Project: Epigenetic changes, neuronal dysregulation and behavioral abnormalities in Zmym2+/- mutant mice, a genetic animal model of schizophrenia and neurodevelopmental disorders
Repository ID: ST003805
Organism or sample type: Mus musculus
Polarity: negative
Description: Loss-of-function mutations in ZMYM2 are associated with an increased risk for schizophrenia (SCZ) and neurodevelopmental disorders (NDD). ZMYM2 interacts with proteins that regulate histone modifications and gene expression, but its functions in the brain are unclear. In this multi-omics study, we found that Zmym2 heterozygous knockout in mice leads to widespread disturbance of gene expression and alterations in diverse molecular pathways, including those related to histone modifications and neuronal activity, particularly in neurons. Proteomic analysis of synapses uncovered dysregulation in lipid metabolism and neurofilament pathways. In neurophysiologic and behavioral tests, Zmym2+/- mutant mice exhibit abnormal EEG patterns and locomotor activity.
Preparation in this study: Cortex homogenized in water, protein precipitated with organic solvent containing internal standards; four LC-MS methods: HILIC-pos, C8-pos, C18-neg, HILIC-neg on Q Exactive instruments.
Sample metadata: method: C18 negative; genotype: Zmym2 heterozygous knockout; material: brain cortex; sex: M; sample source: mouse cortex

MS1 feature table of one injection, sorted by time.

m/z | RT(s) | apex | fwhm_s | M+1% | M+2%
117.019 | 316 | 3.9e5 | 8 | - | -
112.986 | 318 | 1.1e6 | 5 | - | -
88.988 | 319 | 8.2e5 | 1 | - | -
87.925 | 319 | 5.7e5 | 4 | - | -
146.962 | 319 | 3.3e5 | 2 | - | -
146.962 | 322 | 3.1e5 | 1 | - | -
88.988 | 322 | 1.0e6 | 3 | - | -
98.956 | 322 | 8.0e5 | 10 | - | -
87.925 | 322 | 6.7e5 | 6 | - | -
117.019 | 322 | 4.0e5 | 3 | - | -
103.920 | 324 | 5.5e5 | 2 | - | -
140.986 | 325 | 7.4e5 | 3 | - | -
88.988 | 325 | 9.3e5 | 3 | - | -
103.920 | 325 | 5.5e5 | 4 | - | -
129.976 | 325 | 5.0e5 | 2 | - | -
129.976 | 326 | 3.9e5 | 1 | - | -
140.986 | 328 | 6.8e5 | 2 | - | -
146.962 | 328 | 3.2e5 | 3 | - | -
88.988 | 328 | 8.8e5 | 3 | - | -
122.976 | 330 | 8.2e5 | 13 | - | -
98.956 | 330 | 7.3e5 | 7 | - | -
87.925 | 330 | 5.9e5 | 10 | - | -
103.920 | 330 | 5.6e5 | 2 | - | -
117.019 | 330 | 3.8e5 | 10 | - | -
129.976 | 331 | 4.5e5 | 2 | - | -
140.986 | 331 | 7.3e5 | 4 | - | -
88.988 | 332 | 8.8e5 | 3 | - | -
103.920 | 332 | 5.6e5 | 6 | - | -
146.962 | 333 | 3.8e5 | 3 | - | -
117.019 | 333 | 3.4e5 | 1 | - | -
146.962 | 333 | 3.4e5 | 2 | - | -
140.986 | 334 | 7.1e5 | 1 | - | -
88.988 | 335 | 9.1e5 | 2 | - | -
129.976 | 335 | 4.5e5 | 4 | - | -
146.962 | 336 | 3.5e5 | 2 | - | -
88.988 | 338 | 9.0e5 | 3 | - | -
98.956 | 338 | 8.3e5 | 12 | - | -
140.986 | 338 | 7.3e5 | 4 | - | -
87.925 | 338 | 6.9e5 | 2 | - | -
103.920 | 338 | 5.5e5 | 3 | - | -
129.976 | 338 | 4.6e5 | 3 | - | -
146.962 | 338 | 3.5e5 | 2 | - | -
146.962 | 339 | 3.3e5 | 1 | - | -
134.895 | 340 | 3.3e5 | 38 | - | -
146.962 | 340 | 3.2e5 | 3 | - | -
140.986 | 343 | 7.3e5 | 5 | - | -
103.920 | 343 | 5.4e5 | 5 | - | -
117.019 | 344 | 4.1e5 | 12 | - | -
88.988 | 344 | 8.1e5 | 2 | - | -
89.024 | 345 | 1.8e6 | 23 | - | -
150.970 | 345 | 3.2e5 | 237 | - | -
88.988 | 347 | 8.5e5 | 2 | - | -
140.986 | 347 | 7.3e5 | 3 | - | -
122.976 | 347 | 8.7e5 | 19 | - | -
146.962 | 347 | 3.5e5 | 5 | - | -
140.986 | 348 | 7.5e5 | 1 | - | -
87.925 | 348 | 6.1e5 | 17 | - | -
103.920 | 348 | 5.7e5 | 3 | - | -
129.976 | 348 | 5.0e5 | 18 | - | -
117.019 | 348 | 3.8e5 | 10 | - | -
140.986 | 349 | 7.0e5 | 2 | - | -
134.895 | 350 | 3.4e5 | 6 | - | -
88.988 | 350 | 8.6e5 | 1 | - | -
140.986 | 350 | 6.8e5 | 2 | - | -
103.920 | 350 | 5.7e5 | 3 | - | -
146.962 | 350 | 3.4e5 | 1 | - | -
88.988 | 353 | 8.2e5 | 2 | - | -
103.920 | 353 | 5.4e5 | 3 | - | -
146.962 | 353 | 3.4e5 | 4 | - | -
88.988 | 354 | 8.1e5 | 1 | - | -
122.976 | 354 | 8.4e5 | 4 | - | -
88.988 | 356 | 7.9e5 | 2 | - | -
140.986 | 356 | 7.1e5 | 4 | - | -
98.956 | 357 | 7.8e5 | 12 | - | -
117.019 | 357 | 3.7e5 | 3 | - | -
146.962 | 357 | 3.2e5 | 3 | - | -
129.976 | 358 | 4.4e5 | 1 | - | -
146.962 | 358 | 3.3e5 | 2 | - | -
140.986 | 359 | 6.9e5 | 2 | - | -
140.986 | 360 | 6.8e5 | 2 | - | -
98.956 | 361 | 7.2e5 | 2 | - | -
129.976 | 361 | 4.9e5 | 5 | - | -
249.022 | 361 | 3.6e5 | 51 | - | -
146.962 | 361 | 3.5e5 | 6 | - | -
333.050 | 362 | 3.3e5 | 7 | - | -
112.986 | 362 | 1.2e6 | 63 | - | -
88.988 | 362 | 8.3e5 | 6 | - | -
98.956 | 362 | 7.8e5 | 7 | - | -
140.986 | 362 | 7.2e5 | 2 | - | -
287.044 | 363 | 1.2e6 | 7 | - | -
88.988 | 364 | 8.3e5 | 2 | - | -
88.988 | 365 | 8.0e5 | 2 | - | -
140.986 | 367 | 7.1e5 | 5 | - | -
88.988 | 367 | 8.4e5 | 2 | - | -
103.920 | 367 | 5.6e5 | 11 | - | -
109.004 | 368 | 7.4e5 | 49 | - | -
87.925 | 368 | 6.4e5 | 12 | - | -
88.988 | 369 | 8.5e5 | 4 | - | -
98.956 | 369 | 7.1e5 | 1 | - | -
129.976 | 369 | 5.0e5 | 11 | - | -
146.962 | 369 | 4.1e5 | 4 | - | -
122.976 | 369 | 8.9e5 | 15 | 3 | -
163.986 | 369 | 4.4e5 | 366 | - | -
117.019 | 370 | 3.9e5 | 20 | - | -
174.956 | 371 | 2.1e6 | 573 | - | -
87.925 | 371 | 6.2e5 | 8 | - | -
134.895 | 371 | 3.5e5 | 68 | - | -
243.899 | 371 | 3.5e5 | 97 | - | -
122.976 | 372 | 9.2e5 | 1 | - | -
140.986 | 372 | 7.2e5 | 6 | - | -
89.024 | 372 | 1.8e6 | 21 | - | -
109.004 | 372 | 7.7e5 | 7 | - | -
146.962 | 372 | 3.1e5 | 2 | - | -
201.113 | 373 | 8.8e5 | 3 | 11 | -
122.976 | 373 | 8.3e5 | 1 | - | -
88.988 | 373 | 7.9e5 | 3 | - | -
98.956 | 374 | 7.1e5 | 2 | - | -
122.976 | 374 | 8.3e5 | 2 | - | -
88.988 | 375 | 7.9e5 | 1 | - | -
98.956 | 377 | 7.3e5 | 4 | - | -
103.920 | 377 | 5.1e5 | 2 | - | -
146.962 | 377 | 3.3e5 | 3 | - | -
122.976 | 377 | 9.1e5 | 3 | - | -
87.925 | 377 | 6.1e5 | 3 | - | -
129.976 | 377 | 4.7e5 | 11 | - | -
88.988 | 381 | 8.2e5 | 3 | - | -
87.925 | 381 | 6.2e5 | 8 | - | -
122.976 | 382 | 8.6e5 | 3 | - | -
140.986 | 382 | 7.1e5 | 3 | - | -
98.956 | 382 | 7.5e5 | 4 | - | -
146.962 | 382 | 3.5e5 | 5 | - | -
122.976 | 383 | 9.0e5 | 4 | - | -
498.191 | 383 | 3.8e5 | 3 | 23 | -
109.004 | 384 | 7.8e5 | 11 | - | -
140.986 | 384 | 7.3e5 | 2 | - | -
103.920 | 384 | 5.2e5 | 6 | - | -
146.962 | 384 | 3.5e5 | 5 | - | -
122.976 | 388 | 8.6e5 | 2 | - | -
87.925 | 388 | 5.7e5 | 2 | - | -
88.988 | 389 | 7.6e5 | 3 | - | -
112.986 | 389 | 1.0e6 | 2 | - | -
140.986 | 390 | 6.7e5 | 5 | - | -
103.920 | 391 | 5.4e5 | 8 | - | -
146.962 | 391 | 3.4e5 | 5 | - | -
140.986 | 391 | 6.9e5 | 4 | - | -
122.976 | 393 | 9.4e5 | 6 | - | -
88.988 | 393 | 7.5e5 | 2 | - | -
188.986 | 393 | 6.3e5 | 583 | - | -
109.004 | 394 | 9.5e5 | 7 | - | -
87.925 | 394 | 6.6e5 | 14 | - | -
129.976 | 394 | 4.8e5 | 11 | - | -
140.986 | 394 | 6.9e5 | 1 | - | -
146.962 | 395 | 3.6e5 | 4 | - | -
369.228 | 396 | 3.5e5 | 6 | - | -
112.986 | 396 | 1.2e6 | 28 | - | -
122.976 | 396 | 9.5e5 | 6 | - | -
103.920 | 396 | 5.0e5 | 5 | - | -
146.962 | 396 | 3.8e5 | 1 | - | -
89.024 | 397 | 1.7e6 | 15 | - | -
88.988 | 397 | 7.8e5 | 2 | - | -
109.004 | 397 | 8.3e5 | 4 | - | -
109.004 | 399 | 8.5e5 | 5 | - | -
129.976 | 399 | 5.0e5 | 6 | - | -
140.986 | 400 | 6.7e5 | 3 | - | -
103.920 | 401 | 4.6e5 | 2 | - | -
88.988 | 401 | 7.5e5 | 4 | - | -
122.976 | 402 | 9.3e5 | 1 | - | -
87.925 | 403 | 5.8e5 | 3 | - | -
122.976 | 404 | 9.1e5 | 2 | - | -
88.988 | 404 | 7.4e5 | 1 | - | -
98.956 | 404 | 7.5e5 | 8 | - | -
88.988 | 405 | 7.1e5 | 2 | - | -
140.986 | 406 | 6.1e5 | 1 | - | -
122.976 | 407 | 9.3e5 | 3 | - | -
88.988 | 407 | 7.8e5 | 2 | - | -
87.925 | 407 | 6.5e5 | 9 | - | -
129.976 | 407 | 5.2e5 | 10 | - | -
140.986 | 407 | 6.4e5 | 1 | - | -
103.920 | 407 | 4.9e5 | 16 | - | -
88.988 | 409 | 7.8e5 | 1 | - | -
117.019 | 409 | 4.2e5 | 35 | - | -
88.988 | 411 | 7.4e5 | 2 | - | -
109.004 | 411 | 9.8e5 | 7 | - | -
122.976 | 411 | 9.6e5 | 4 | - | -
98.956 | 411 | 6.9e5 | 10 | - | -
140.986 | 411 | 6.6e5 | 4 | - | -
109.004 | 413 | 9.0e5 | 2 | - | -
146.962 | 413 | 3.2e5 | 2 | - | -
88.988 | 414 | 7.0e5 | 3 | - | -
109.004 | 414 | 9.9e5 | 1 | - | -
87.925 | 414 | 6.1e5 | 2 | - | -
129.976 | 414 | 4.8e5 | 8 | - | -
146.962 | 414 | 3.6e5 | 1 | - | -
255.072 | 415 | 6.3e5 | 7 | - | -
88.988 | 415 | 7.3e5 | 2 | - | -
109.004 | 416 | 9.2e5 | 2 | - | -
369.228 | 416 | 3.6e5 | 3 | 23 | -
146.962 | 416 | 3.5e5 | 4 | - | -
122.976 | 417 | 1.0e6 | 4 | - | -
140.986 | 417 | 7.8e5 | 2 | - | -
